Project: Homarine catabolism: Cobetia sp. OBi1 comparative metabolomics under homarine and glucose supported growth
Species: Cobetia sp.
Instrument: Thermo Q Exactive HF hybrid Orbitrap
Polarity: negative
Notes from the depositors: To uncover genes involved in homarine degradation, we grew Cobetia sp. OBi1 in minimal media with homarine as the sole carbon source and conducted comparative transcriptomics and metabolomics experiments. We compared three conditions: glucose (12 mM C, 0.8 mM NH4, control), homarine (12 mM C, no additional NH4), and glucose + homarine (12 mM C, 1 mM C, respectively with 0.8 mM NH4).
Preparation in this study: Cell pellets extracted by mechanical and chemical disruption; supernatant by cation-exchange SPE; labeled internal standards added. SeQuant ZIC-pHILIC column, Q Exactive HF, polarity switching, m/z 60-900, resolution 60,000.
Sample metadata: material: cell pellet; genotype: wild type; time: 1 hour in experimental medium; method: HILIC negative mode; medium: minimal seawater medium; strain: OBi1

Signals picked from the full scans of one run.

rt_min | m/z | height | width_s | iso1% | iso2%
0.09 | 137.035 | 2.6e5 | 4 | - | -
0.09 | 69.008 | 2.4e5 | 3 | - | -
0.09 | 74.024 | 2.3e5 | 4 | - | -
0.09 | 99.925 | 1.9e5 | 5 | - | -
0.09 | 62.984 | 1.8e5 | 4 | - | -
0.09 | 103.014 | 1.2e5 | 22 | - | -
0.09 | 112.003 | 1.2e5 | 6 | - | -
0.09 | 76.003 | 1.1e5 | 4 | - | -
0.09 | 129.018 | 8.3e4 | 23 | - | -
0.09 | 109.999 | 5.5e4 | 3 | - | -
0.09 | 126.019 | 4.9e4 | 9 | - | -
0.09 | 184.985 | 3.9e4 | 3 | - | -
0.09 | 93.017 | 3.5e4 | 14 | - | -
0.10 | 100.039 | 2.6e5 | 41 | - | -
0.10 | 100.003 | 2.5e5 | 7 | - | -
0.10 | 120.056 | 2.4e5 | 3 | - | -
0.10 | 118.040 | 1.8e5 | 3 | - | -
0.10 | 93.008 | 1.8e5 | 4 | - | -
0.10 | 159.067 | 1.6e5 | 3 | - | -
0.10 | 65.997 | 1.5e5 | 4 | - | -
0.10 | 171.067 | 1.5e5 | 3 | - | -
0.10 | 89.023 | 1.4e5 | 111 | - | -
0.10 | 133.051 | 1.3e5 | 6 | - | -
0.10 | 96.056 | 1.3e5 | 3 | - | -
0.10 | 157.051 | 1.3e5 | 3 | - | -
0.10 | 125.023 | 1.3e5 | 4 | - | -
0.10 | 162.067 | 1.1e5 | 3 | - | -
0.10 | 103.003 | 1.1e5 | 5 | - | -
0.10 | 122.024 | 1.0e5 | 6 | - | -
0.10 | 138.066 | 9.6e4 | 3 | - | -
0.10 | 84.019 | 8.1e4 | 5 | - | -
0.10 | 141.019 | 7.0e4 | 17 | - | -
0.10 | 84.044 | 6.0e4 | 4 | - | -
0.10 | 133.013 | 6.0e4 | 6 | - | -
0.10 | 282.979 | 5.1e4 | 9 | - | -
0.10 | 153.030 | 4.6e4 | 6 | - | -
0.10 | 126.030 | 4.5e4 | 4 | - | -
0.12 | 156.940 | 9.9e4 | 5 | - | -
0.12 | 165.019 | 9.7e4 | 17 | - | -
0.12 | 122.967 | 6.0e4 | 4 | - | -
0.12 | 166.957 | 5.4e4 | 3 | - | -
0.14 | 118.941 | 2.4e5 | 5 | - | -
0.14 | 98.955 | 1.8e5 | 11 | - | -
0.14 | 121.029 | 1.7e5 | 25 | - | -
0.14 | 137.024 | 8.6e4 | 6 | - | -
0.14 | 116.034 | 8.3e4 | 24 | - | -
0.14 | 181.937 | 6.6e4 | 7 | - | -
0.14 | 158.934 | 5.9e4 | 4 | - | -
0.14 | 144.991 | 3.9e4 | 5 | - | -
0.14 | 97.958 | 3.8e4 | 11 | - | -
0.14 | 135.044 | 3.3e4 | 10 | - | -
0.15 | 127.039 | 3.3e4 | 12 | - | -
0.17 | 93.000 | 3.0e4 | 12 | - | -
0.19 | 227.353 | 3.2e4 | 8 | - | -
0.19 | 143.071 | 3.1e4 | 12 | - | -
0.19 | 109.991 | 3.1e4 | 10 | - | -
0.19 | 130.050 | 2.7e4 | 7 | - | -
0.20 | 113.035 | 1.8e5 | 4 | - | -
0.20 | 250.145 | 3.1e4 | 7 | - | -
0.20 | 276.932 | 2.7e4 | 8 | - | -
0.22 | 130.040 | 2.3e5 | 4 | - | -
0.22 | 157.051 | 1.4e5 | 4 | - | -
0.22 | 177.078 | 6.8e4 | 6 | - | -
0.22 | 185.082 | 5.5e4 | 7 | - | -
0.22 | 132.929 | 4.6e4 | 11 | - | -
0.22 | 238.128 | 3.5e4 | 8 | - | -
0.22 | 105.935 | 2.8e4 | 12 | - | -
0.24 | 157.011 | 3.9e4 | 5 | - | -
0.24 | 200.997 | 3.4e4 | 8 | - | -
0.24 | 265.158 | 3.4e4 | 6 | - | -
0.25 | 130.930 | 9.1e4 | 71 | - | -
0.29 | 114.019 | 2.4e5 | 36 | - | -
0.29 | 65.997 | 2.1e5 | 4 | - | -
0.29 | 283.629 | 2.0e5 | 13 | - | -
0.29 | 97.040 | 2.0e5 | 24 | - | -
0.29 | 68.024 | 1.8e5 | 12 | - | -
0.29 | 84.019 | 1.6e5 | 8 | - | -
0.29 | 146.097 | 1.6e5 | 6 | - | -
0.29 | 61.004 | 1.1e5 | 6 | - | -
0.29 | 339.200 | 9.0e4 | 131 | - | -
0.29 | 146.024 | 9.0e4 | 11 | - | -
0.29 | 61.036 | 8.6e4 | 11 | - | -
0.29 | 93.045 | 8.5e4 | 13 | - | -
0.29 | 135.030 | 7.7e4 | 22 | - | -
0.29 | 173.083 | 7.4e4 | 6 | - | -
0.29 | 139.014 | 7.4e4 | 7 | - | -
0.29 | 112.003 | 7.3e4 | 17 | - | -
0.29 | 123.019 | 6.9e4 | 19 | - | -
0.29 | 152.035 | 6.5e4 | 20 | - | -
0.29 | 94.040 | 6.3e4 | 10 | - | -
0.30 | 61.115 | 2.6e5 | 12 | - | -
0.30 | 211.278 | 2.5e5 | 11 | - | -
0.30 | 128.009 | 2.5e5 | 29 | - | -
0.30 | 212.876 | 2.3e5 | 10 | - | -
0.30 | 112.014 | 2.0e5 | 20 | - | -
0.30 | 228.070 | 1.7e5 | 12 | - | -
0.30 | 336.328 | 1.4e5 | 126 | - | -
0.30 | 258.081 | 1.2e5 | 4 | - | -
0.30 | 135.035 | 1.2e5 | 12 | - | -
0.30 | 61.027 | 8.9e4 | 19 | - | -
0.30 | 61.005 | 7.9e4 | 8 | - | -
0.30 | 185.010 | 7.7e4 | 17 | - | -
0.30 | 91.980 | 7.5e4 | 11 | - | -
0.30 | 64.969 | 7.4e4 | 19 | - | -
0.30 | 172.007 | 7.0e4 | 7 | - | -
0.30 | 195.906 | 6.0e4 | 12 | - | -
0.32 | 91.021 | 2.5e5 | 22 | - | -
0.32 | 80.011 | 1.1e5 | 83 | - | -
0.32 | 98.966 | 1.1e5 | 10 | - | -
0.32 | 122.035 | 1.1e5 | 8 | - | -
0.32 | 120.030 | 8.3e4 | 8 | - | -
0.32 | 149.046 | 8.0e4 | 11 | - | -
0.32 | 208.934 | 4.9e4 | 6 | - | -
0.32 | 138.030 | 4.8e4 | 7 | - | -
0.33 | 81.045 | 2.5e5 | 24 | - | -
0.33 | 67.029 | 1.2e5 | 16 | - | -
0.33 | 157.011 | 1.0e5 | 19 | - | -
0.33 | 162.078 | 8.2e4 | 8 | - | -
0.33 | 81.963 | 5.4e4 | 19 | - | -
0.33 | 165.041 | 5.2e4 | 14 | - | -
0.33 | 135.055 | 5.2e4 | 8 | - | -
0.33 | 281.249 | 4.0e4 | 15 | - | -
0.35 | 69.008 | 1.8e5 | 9 | - | -
0.35 | 61.009 | 5.2e4 | 22 | - | -
0.37 | 61.017 | 1.1e5 | 9 | - | -
0.37 | 216.077 | 4.8e4 | 6 | - | -
0.37 | 117.091 | 3.9e4 | 18 | - | -
0.39 | 215.068 | 4.4e4 | 12 | - | -
0.39 | 84.044 | 3.8e4 | 18 | - | -
0.40 | 88.003 | 2.5e5 | 106 | - | -
0.40 | 325.185 | 1.5e5 | 130 | - | -
0.40 | 215.083 | 7.5e4 | 11 | - | -
0.40 | 127.014 | 3.9e4 | 8 | - | -
0.42 | 84.008 | 2.7e5 | 522 | - | -
0.42 | 95.975 | 1.1e5 | 109 | - | -
0.42 | 119.035 | 4.4e4 | 10 | - | -
0.42 | 126.019 | 3.1e4 | 12 | - | -
0.44 | 90.009 | 2.7e5 | 8 | - | -
0.44 | 159.067 | 2.7e5 | 8 | - | -
0.44 | 134.035 | 2.5e5 | 5 | - | -
0.44 | 124.051 | 2.3e5 | 14 | - | -
0.44 | 172.062 | 2.1e5 | 6 | - | -
0.44 | 116.024 | 2.0e5 | 3 | - | -
0.44 | 96.056 | 2.0e5 | 4 | - | -
0.44 | 162.067 | 1.8e5 | 8 | - | -
0.44 | 93.008 | 1.8e5 | 7 | - | -
0.44 | 121.040 | 1.8e5 | 4 | - | -
0.44 | 144.056 | 1.8e5 | 8 | - | -
0.44 | 175.062 | 1.6e5 | 8 | - | -
0.44 | 146.072 | 1.6e5 | 8 | - | -
0.44 | 198.078 | 1.4e5 | 4 | - | -
0.44 | 162.078 | 1.3e5 | 7 | - | -
0.44 | 119.060 | 1.1e5 | 7 | - | -
0.44 | 135.067 | 1.1e5 | 7 | - | -
0.44 | 161.046 | 1.1e5 | 8 | - | -
0.44 | 108.019 | 1.1e5 | 21 | - | -
0.44 | 89.013 | 1.0e5 | 8 | - | -
0.44 | 134.071 | 1.0e5 | 13 | - | -
0.44 | 185.083 | 9.5e4 | 7 | - | -
0.44 | 94.029 | 9.3e4 | 21 | - | -
0.44 | 188.093 | 7.7e4 | 16 | - | -
0.44 | 173.046 | 7.5e4 | 15 | - | -
0.44 | 148.062 | 6.8e4 | 7 | - | -
0.44 | 237.089 | 6.1e4 | 7 | - | -
0.44 | 122.967 | 5.1e4 | 12 | - | -
0.44 | 122.072 | 5.0e4 | 9 | - | -
0.45 | 473.283 | 8.6e4 | 77 | 31 | -
0.47 | 76.987 | 2.2e5 | 8 | - | -
0.47 | 76.003 | 1.0e5 | 6 | - | -
0.50 | 131.035 | 2.0e5 | 9 | - | -
0.50 | 107.024 | 1.8e5 | 9 | - | -
0.50 | 138.066 | 1.7e5 | 15 | - | -
0.50 | 108.056 | 1.5e5 | 11 | - | -
0.50 | 160.062 | 9.9e4 | 9 | - | -
0.50 | 158.046 | 8.1e4 | 7 | - | -
0.50 | 164.082 | 6.7e4 | 11 | - | -
0.50 | 188.057 | 6.5e4 | 9 | - | -
0.50 | 137.046 | 5.9e4 | 6 | - | -
0.50 | 98.035 | 5.4e4 | 21 | - | -
0.50 | 127.050 | 4.9e4 | 26 | - | -
0.50 | 152.046 | 4.8e4 | 8 | - | -
0.50 | 140.046 | 4.1e4 | 9 | - | -
0.50 | 250.145 | 3.9e4 | 17 | - | -
0.50 | 118.926 | 3.8e4 | 24 | - | -
0.52 | 61.036 | 7.0e4 | 8 | - | -
0.52 | 125.023 | 4.4e4 | 15 | - | -
0.52 | 211.067 | 3.0e4 | 7 | - | -
0.54 | 87.027 | 2.7e4 | 12 | - | -
0.55 | 227.334 | 5.7e4 | 7 | - | -
0.60 | 265.158 | 4.1e4 | 64 | - | -
0.62 | 61.027 | 5.2e4 | 19 | - | -
0.62 | 366.036 | 2.7e4 | 8 | - | -
0.64 | 227.330 | 3.9e4 | 16 | - | -
0.64 | 78.918 | 3.7e4 | 44 | - | -
0.64 | 124.001 | 2.9e4 | 31 | - | -
0.64 | 127.014 | 2.8e4 | 18 | - | -
0.65 | 94.997 | 3.4e4 | 25 | - | -
0.67 | 129.030 | 4.4e4 | 63 | - | -
0.67 | 132.929 | 4.2e4 | 54 | - | -
0.67 | 234.932 | 4.2e4 | 29 | - | -
0.69 | 111.936 | 3.4e4 | 31 | - | -
0.69 | 250.037 | 2.7e4 | 38 | - | -
0.71 | 76.987 | 2.3e5 | 8 | - | -
0.71 | 122.035 | 1.3e5 | 4 | - | -
0.71 | 90.009 | 1.0e5 | 20 | - | -
0.71 | 198.954 | 3.8e4 | 93 | - | -
0.72 | 105.018 | 7.8e4 | 53 | - | -
0.72 | 326.188 | 3.7e4 | 17 | - | -
0.74 | 195.906 | 5.0e4 | 47 | - | -
0.74 | 185.154 | 3.0e4 | 20 | - | -
0.78 | 143.034 | 3.3e4 | 24 | - | -
0.78 | 165.041 | 2.9e4 | 16 | - | -
0.78 | 130.014 | 2.8e4 | 30 | - | -
0.79 | 109.941 | 5.5e4 | 120 | - | -
0.85 | 241.217 | 3.9e4 | 56 | - | -
0.85 | 171.102 | 2.7e4 | 22 | - | -
0.87 | 125.899 | 5.7e4 | 33 | - | -
0.87 | 79.956 | 3.0e4 | 43 | - | -
0.90 | 250.145 | 3.1e4 | 26 | - | -
0.92 | 61.998 | 1.1e5 | 12 | - | -
0.92 | 227.321 | 4.7e4 | 18 | - | -
0.92 | 311.902 | 3.8e4 | 16 | - | -
0.92 | 213.186 | 3.2e4 | 34 | - | -
0.92 | 285.271 | 2.7e4 | 23 | - | -
0.92 | 91.980 | 2.7e4 | 13 | - | -
0.93 | 156.056 | 3.7e4 | 19 | - | -
0.93 | 107.933 | 3.0e4 | 19 | - | -
0.93 | 102.019 | 2.7e4 | 13 | - | -
0.93 | 474.286 | 2.7e4 | 42 | - | -
0.93 | 117.045 | 2.7e4 | 10 | - | -
0.97 | 164.046 | 3.0e4 | 23 | - | -
0.98 | 142.040 | 3.4e4 | 7 | - | -
1.02 | 76.987 | 1.9e5 | 5 | - | -
1.02 | 177.078 | 9.2e4 | 28 | - | -
1.02 | 212.017 | 4.6e4 | 30 | - | -
1.02 | 225.089 | 3.1e4 | 25 | - | -
1.02 | 108.044 | 2.7e4 | 11 | - | -
1.02 | 116.959 | 2.7e4 | 26 | - | -
1.04 | 136.051 | 1.8e5 | 10 | - | -
1.04 | 131.035 | 1.4e5 | 22 | - | -
1.04 | 158.046 | 3.7e4 | 21 | - | -
1.04 | 94.963 | 3.1e4 | 42 | - | -
1.04 | 191.093 | 3.1e4 | 23 | - | -
1.05 | 152.046 | 4.5e4 | 19 | - | -
1.05 | 179.057 | 3.1e4 | 26 | - | -
1.05 | 140.046 | 3.0e4 | 49 | - | -
1.09 | 125.899 | 5.5e4 | 35 | - | -
1.12 | 311.902 | 3.4e4 | 5 | - | -
1.14 | 202.073 | 6.2e4 | 17 | - | -
1.14 | 119.024 | 5.2e4 | 29 | - | -
1.14 | 151.062 | 3.9e4 | 13 | - | -
1.14 | 187.073 | 3.6e4 | 9 | - | -
1.14 | 132.867 | 2.7e4 | 11 | - | -
1.16 | 84.044 | 2.7e4 | 16 | - | -
1.17 | 94.996 | 3.2e4 | 27 | - | -
1.17 | 227.313 | 3.1e4 | 11 | - | -
1.17 | 366.035 | 2.7e4 | 28 | - | -
1.19 | 116.024 | 9.1e4 | 8 | - | -
1.19 | 95.984 | 3.0e4 | 13 | - | -
1.19 | 122.071 | 2.7e4 | 20 | - | -
1.19 | 158.072 | 2.7e4 | 15 | - | -
1.21 | 121.051 | 2.7e5 | 4 | - | -
1.21 | 130.040 | 2.6e5 | 4 | - | -
1.21 | 136.051 | 2.5e5 | 4 | - | -
1.21 | 105.045 | 2.4e5 | 26 | - | -
1.21 | 133.051 | 2.4e5 | 4 | - | -
1.21 | 81.045 | 2.3e5 | 6 | - | -
1.21 | 131.036 | 2.2e5 | 4 | - | -
1.21 | 163.062 | 2.1e5 | 7 | - | -
1.21 | 148.051 | 2.1e5 | 6 | - | -
1.21 | 110.035 | 2.1e5 | 7 | - | -
1.21 | 66.009 | 2.1e5 | 5 | - | -
1.21 | 99.019 | 2.0e5 | 21 | - | -
1.21 | 118.040 | 1.9e5 | 5 | - | -
1.21 | 171.067 | 1.8e5 | 4 | - | -
1.21 | 134.035 | 1.8e5 | 7 | - | -
1.21 | 147.067 | 1.7e5 | 4 | - | -
1.21 | 122.035 | 1.7e5 | 5 | - | -
1.21 | 157.051 | 1.6e5 | 4 | - | -
1.21 | 159.067 | 1.6e5 | 8 | - | -
1.21 | 150.066 | 1.6e5 | 7 | - | -
1.21 | 186.078 | 1.5e5 | 26 | - | -
1.21 | 76.003 | 1.4e5 | 5 | - | -
1.21 | 107.024 | 1.3e5 | 7 | - | -
1.21 | 108.056 | 1.3e5 | 4 | - | -
1.21 | 175.062 | 1.2e5 | 9 | - | -
1.21 | 172.062 | 1.1e5 | 4 | - | -
1.21 | 138.066 | 1.1e5 | 17 | - | -
1.21 | 69.008 | 1.1e5 | 6 | - | -
1.21 | 135.067 | 1.1e5 | 9 | - | -
1.21 | 149.046 | 1.0e5 | 4 | - | -
1.21 | 173.083 | 9.2e4 | 17 | - | -
1.21 | 162.067 | 9.2e4 | 17 | - | -
1.21 | 146.072 | 9.1e4 | 4 | - | -
1.21 | 134.071 | 8.8e4 | 20 | - | -
1.21 | 198.078 | 8.8e4 | 8 | - | -
1.21 | 161.082 | 8.3e4 | 9 | - | -
1.21 | 108.019 | 8.1e4 | 18 | - | -
1.21 | 190.073 | 8.0e4 | 7 | - | -
1.21 | 123.067 | 7.4e4 | 8 | - | -
1.21 | 89.013 | 7.2e4 | 6 | - | -
1.21 | 216.089 | 6.6e4 | 16 | - | -
1.21 | 104.024 | 6.4e4 | 21 | - | -
1.21 | 200.094 | 6.3e4 | 21 | - | -
1.21 | 184.062 | 6.2e4 | 6 | - | -
1.21 | 173.046 | 5.8e4 | 4 | - | -
1.21 | 146.035 | 5.3e4 | 8 | - | -
1.21 | 85.040 | 5.2e4 | 69 | - | -
1.21 | 98.035 | 4.8e4 | 22 | - | -
1.21 | 165.077 | 4.8e4 | 39 | - | -
1.21 | 185.083 | 4.4e4 | 39 | - | -
1.21 | 225.089 | 4.4e4 | 5 | - | -
1.21 | 164.082 | 4.1e4 | 32 | - | -
1.21 | 93.045 | 4.0e4 | 23 | - | -
1.21 | 94.040 | 4.0e4 | 23 | - | -
1.21 | 84.027 | 3.9e4 | 25 | - | -
1.21 | 203.093 | 3.8e4 | 27 | - | -
1.21 | 68.024 | 3.7e4 | 16 | - | -
1.21 | 204.089 | 3.7e4 | 18 | - | -
1.21 | 120.019 | 3.5e4 | 24 | - | -
1.21 | 119.035 | 3.4e4 | 7 | - | -
1.21 | 139.050 | 3.4e4 | 24 | - | -
1.21 | 228.089 | 3.1e4 | 22 | - | -
1.21 | 80.024 | 2.9e4 | 10 | - | -
1.24 | 326.188 | 3.4e4 | 25 | - | -
1.24 | 340.203 | 2.8e4 | 21 | - | -
1.28 | 61.001 | 2.3e5 | 8 | - | -
1.29 | 311.169 | 1.4e5 | 129 | - | -
1.29 | 269.249 | 3.2e4 | 48 | - | -
1.29 | 127.896 | 2.7e4 | 48 | - | -
1.31 | 122.967 | 2.9e4 | 31 | - | -
1.33 | 227.309 | 3.7e4 | 21 | - | -
1.36 | 733.503 | 2.2e5 | 5 | 47 | -
1.36 | 719.487 | 1.7e5 | 6 | 45 | -
1.36 | 745.503 | 1.3e5 | 5 | 47 | -
1.36 | 759.520 | 7.8e4 | 5 | - | -
1.38 | 212.131 | 4.0e4 | 7 | - | -
1.40 | 94.996 | 3.2e4 | 17 | - | -
1.40 | 317.140 | 3.1e4 | 8 | - | -
1.41 | 131.036 | 1.0e5 | 6 | - | -
1.41 | 295.264 | 4.9e4 | 10 | - | -
1.43 | 297.153 | 7.6e4 | 29 | - | -
1.43 | 144.056 | 6.8e4 | 8 | - | -
1.43 | 688.492 | 5.6e4 | 10 | 42 | -
1.43 | 714.508 | 5.4e4 | 7 | - | -
1.43 | 265.148 | 5.3e4 | 13 | - | -
1.43 | 728.524 | 3.8e4 | 7 | - | -
1.43 | 161.083 | 3.4e4 | 4 | - | -
1.43 | 184.984 | 3.2e4 | 5 | - | -
1.45 | 157.051 | 8.1e4 | 7 | - | -
1.45 | 165.040 | 7.2e4 | 6 | - | -
1.45 | 433.752 | 6.2e4 | 9 | 57 | -
1.47 | 98.024 | 2.6e5 | 10 | - | -
1.47 | 251.096 | 7.5e4 | 4 | - | -
1.47 | 281.249 | 7.5e4 | 12 | - | -
1.47 | 277.145 | 6.5e4 | 10 | - | -
1.47 | 239.060 | 4.5e4 | 8 | - | -
1.47 | 267.233 | 3.6e4 | 6 | - | -
1.47 | 239.067 | 3.0e4 | 7 | - | -
1.47 | 285.271 | 2.7e4 | 5 | - | -
1.48 | 221.155 | 1.1e5 | 100 | - | -
1.48 | 420.745 | 8.7e4 | 8 | - | -
1.48 | 168.989 | 7.7e4 | 4 | - | -
1.48 | 277.181 | 5.2e4 | 6 | - | -
1.48 | 213.186 | 4.3e4 | 15 | - | -
1.48 | 253.217 | 3.7e4 | 9 | - | -
1.48 | 212.133 | 3.5e4 | 5 | - | -
1.48 | 212.979 | 2.7e4 | 7 | - | -
1.50 | 241.145 | 1.1e5 | 7 | - | -
1.50 | 227.202 | 1.1e5 | 131 | 17 | -
1.50 | 371.078 | 6.1e4 | 7 | - | -
1.50 | 224.056 | 4.3e4 | 5 | - | -
1.50 | 427.752 | 4.3e4 | 6 | 50 | -
1.50 | 447.135 | 3.6e4 | 7 | - | -
1.50 | 309.171 | 3.6e4 | 7 | - | -
1.50 | 239.129 | 2.9e4 | 14 | - | -
1.52 | 197.154 | 7.5e4 | 8 | - | -
1.52 | 236.105 | 4.4e4 | 9 | - | -
1.52 | 269.213 | 3.8e4 | 7 | - | -
1.53 | 248.080 | 1.1e5 | 34 | - | -
1.53 | 241.072 | 5.3e4 | 13 | - | -
1.53 | 201.149 | 4.0e4 | 11 | - | -
1.53 | 274.049 | 3.4e4 | 9 | - | -
1.53 | 305.082 | 3.3e4 | 12 | - | -
1.55 | 185.154 | 1.7e5 | 8 | 18 | -
1.55 | 401.088 | 9.5e4 | 8 | - | -
1.55 | 213.149 | 5.0e4 | 9 | - | -
1.55 | 134.972 | 3.2e4 | 75 | - | -
1.57 | 162.982 | 2.7e5 | 5 | - | -
1.57 | 145.051 | 2.2e5 | 5 | - | -
1.57 | 138.066 | 9.9e4 | 5 | - | -
1.57 | 187.133 | 9.7e4 | 9 | - | -
1.57 | 107.024 | 9.0e4 | 6 | - | -
1.57 | 122.035 | 8.9e4 | 6 | - | -
1.57 | 118.992 | 7.1e4 | 5 | - | -
1.57 | 183.139 | 5.6e4 | 7 | - | -
1.57 | 253.145 | 5.3e4 | 11 | - | -
1.57 | 157.011 | 4.8e4 | 5 | - | -
1.57 | 94.962 | 3.4e4 | 52 | - | -
1.57 | 209.154 | 3.3e4 | 11 | - | -
